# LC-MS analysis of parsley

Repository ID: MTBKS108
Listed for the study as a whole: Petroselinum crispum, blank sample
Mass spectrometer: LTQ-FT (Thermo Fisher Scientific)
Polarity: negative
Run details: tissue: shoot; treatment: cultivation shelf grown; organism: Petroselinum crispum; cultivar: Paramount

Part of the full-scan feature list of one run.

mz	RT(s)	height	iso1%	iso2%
614.744	3105	6.7e4	-	-
612.651	3105	6.6e4	-	-
691.151	3105	5.8e4	47	-
959.690	3105	5.7e4	-	-
883.432	3105	5.5e4	37	30
847.455	3105	5.1e4	-	-
561.199	3105	5.0e4	-	-
690.955	3105	4.9e4	-	-
614.184	3105	4.6e4	-	-
481.137	3105	4.6e4	-	-
675.755	3105	4.3e4	-	-
610.572	3105	4.2e4	-	-
563.838	3105	4.2e4	-	-
552.766	3105	4.2e4	-	-
673.227	3105	4.1e4	-	-
1381.879	3105	3.7e4	-	-
483.724	3105	3.6e4	-	-
483.075	3105	3.4e4	-	-
1348.941	3105	3.2e4	-	-
482.104	3105	3.2e4	-	-
499.240	3105	2.9e4	-	-
845.085	3105	2.8e4	-	-
615.796	3105	2.8e4	-	-
767.443	3105	2.7e4	-	-
527.235	3105	2.6e4	-	-
560.762	3105	2.6e4	-	-
564.722	3105	2.5e4	-	-
517.349	3105	2.4e4	-	-
480.494	3105	2.4e4	-	-
1153.269	3105	2.3e4	-	-
516.235	3105	2.3e4	-	-
843.423	3105	2.3e4	-	-
723.417	3105	2.3e4	56	-
1129.420	3105	2.2e4	-	-
1120.628	3107	6.3e4	-	-
967.430	3107	6.1e4	-	-
1127.652	3107	4.9e4	-	-
1124.128	3107	4.9e4	-	-
1122.375	3107	4.4e4	-	-
1125.887	3107	3.8e4	-	-
